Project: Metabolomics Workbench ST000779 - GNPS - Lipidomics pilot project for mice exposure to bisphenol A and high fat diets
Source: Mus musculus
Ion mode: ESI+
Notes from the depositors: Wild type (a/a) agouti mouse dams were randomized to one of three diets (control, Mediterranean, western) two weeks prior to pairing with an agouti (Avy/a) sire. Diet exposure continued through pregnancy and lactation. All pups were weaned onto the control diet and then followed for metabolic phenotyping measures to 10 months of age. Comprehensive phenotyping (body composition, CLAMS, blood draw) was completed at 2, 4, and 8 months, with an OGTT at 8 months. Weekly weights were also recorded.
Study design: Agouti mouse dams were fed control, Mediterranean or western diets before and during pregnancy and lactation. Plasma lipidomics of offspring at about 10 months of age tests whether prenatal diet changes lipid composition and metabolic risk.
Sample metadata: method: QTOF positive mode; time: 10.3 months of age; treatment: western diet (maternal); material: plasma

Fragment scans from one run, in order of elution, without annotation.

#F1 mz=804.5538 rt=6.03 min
strong (>30%): 782.5703 804.5524
medium (5-30%): 184.0732 621.4861 745.4792 797.5790
weak (<5%): 146.9820 603.0317 797.0580

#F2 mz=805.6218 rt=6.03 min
strong (>30%): 184.0733 805.6223
medium (5-30%): 782.5705
weak (<5%): 621.4889 622.4901 745.4762 746.4801 787.6122 797.5772 803.0781

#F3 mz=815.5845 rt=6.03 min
strong (>30%): 184.0736 805.6229
medium (5-30%): 782.5678 804.5540 805.5514 806.5718 807.5764 815.5772
weak (<5%): 622.4902 674.5294 745.4828 746.4917 757.5610 787.6183

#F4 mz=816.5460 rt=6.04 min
strong (>30%): 805.6206 806.5742
medium (5-30%): 184.0733 627.5338 804.5581 807.5756 808.5784
weak (<5%): 185.0769 603.0330 621.0499 674.5295 757.5565 782.5680 787.6265

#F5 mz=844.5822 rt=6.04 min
strong (>30%): 184.0739 832.5887
weak (<5%): 785.4539 844.5839

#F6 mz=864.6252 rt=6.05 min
strong (>30%): 806.5707
medium (5-30%): 184.0737 832.5873 854.5690 864.6245
weak (<5%): 844.5286

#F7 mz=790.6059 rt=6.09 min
strong (>30%): 184.0730 732.5549 766.5732
medium (5-30%): 625.5109 649.5183 754.5402
weak (<5%): 695.4638 705.5898

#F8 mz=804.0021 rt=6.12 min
strong (>30%): 184.0732 755.6057
medium (5-30%): 621.4849 717.5847 745.4787 755.5392 782.5707 783.5702
weak (<5%): 185.0766 572.4764 696.4725

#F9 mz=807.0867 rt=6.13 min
strong (>30%): 184.0738
weak (<5%): 185.0762 804.0164

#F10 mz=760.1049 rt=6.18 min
strong (>30%): 184.0729
medium (5-30%): 185.0758 757.1702
weak (<5%): 86.0977 125.0002

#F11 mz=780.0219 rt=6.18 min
strong (>30%): 579.5343 623.5034 764.5253
weak (<5%): 758.5721 759.5742

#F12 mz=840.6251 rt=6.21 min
strong (>30%): 782.5687 835.5941
medium (5-30%): 184.0728 832.5836 840.6174
weak (<5%): 185.0764 834.5903

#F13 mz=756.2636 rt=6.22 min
strong (>30%): 184.0727

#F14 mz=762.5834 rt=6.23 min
strong (>30%): 762.5833
medium (5-30%): 184.0733 185.0765 186.0777 760.5774
weak (<5%): 187.0807 760.1686

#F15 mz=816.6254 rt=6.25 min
strong (>30%): 184.0735 758.5698
medium (5-30%): 808.5852 816.6208

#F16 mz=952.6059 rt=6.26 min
strong (>30%): 758.5699
medium (5-30%): 184.0730 952.5989
weak (<5%): 816.6210

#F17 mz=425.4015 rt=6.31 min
strong (>30%): 343.1952 383.3669
medium (5-30%): 147.1164 161.1279 187.1446 189.1653 201.1659 339.2210 383.3352 425.4034
weak (<5%): 163.0153 175.1462 193.2006 217.1973 235.1080 247.2385 259.2379 347.1859

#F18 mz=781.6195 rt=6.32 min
strong (>30%): 579.5335
medium (5-30%): 184.0728 781.6159
weak (<5%): 722.4772 751.5433 768.5671

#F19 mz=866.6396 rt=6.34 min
strong (>30%): 808.5850 820.5843
medium (5-30%): 184.0729 866.6388

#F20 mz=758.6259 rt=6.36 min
strong (>30%): 184.0739
medium (5-30%): 746.5721 756.1732
weak (<5%): 496.3399

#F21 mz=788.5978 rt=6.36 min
strong (>30%): 184.0742 758.5715 788.5992
medium (5-30%): 185.0761
weak (<5%): 186.0781 496.3433

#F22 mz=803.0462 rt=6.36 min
strong (>30%): 184.0741 649.5203 790.5750
weak (<5%): 605.5513

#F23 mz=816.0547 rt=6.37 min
strong (>30%): 649.5166 790.5714
medium (5-30%): 184.0739 802.5985
weak (<5%): 502.3261 504.3405 526.3323 605.5522 758.5714 788.6035

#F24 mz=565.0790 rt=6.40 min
strong (>30%): 341.3043 371.0539
medium (5-30%): 195.0355 329.0085
weak (<5%): 310.9970 475.3766 565.0840

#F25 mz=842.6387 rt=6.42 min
strong (>30%): 784.5851
medium (5-30%): 184.0730 747.5736 842.6376

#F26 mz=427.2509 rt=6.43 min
strong (>30%): 427.2484
medium (5-30%): 164.9796 164.9885 165.0903 179.0042 180.9795 194.9957 229.0020 247.0640 265.0733
weak (<5%): 159.1191 196.9730 279.0919 281.0701

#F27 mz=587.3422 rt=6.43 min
strong (>30%): 427.2504
medium (5-30%): 179.0048 194.9966 196.9756 213.0081 214.9843 229.0022 230.9749 265.0719 281.0703
weak (<5%): 151.0247 165.0895 180.9834 197.0120 203.1243 210.9931 247.0590 279.0577 427.3543

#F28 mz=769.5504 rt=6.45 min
strong (>30%): 625.5188 766.5693
medium (5-30%): 184.0731 339.2907 628.5287
weak (<5%): 626.5213 627.5239

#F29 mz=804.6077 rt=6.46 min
strong (>30%): 184.0733 796.5852
medium (5-30%): 804.6074
weak (<5%): 621.4859 745.4779

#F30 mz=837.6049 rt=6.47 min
strong (>30%): 184.0737 834.6019 837.6102
weak (<5%): 185.0767
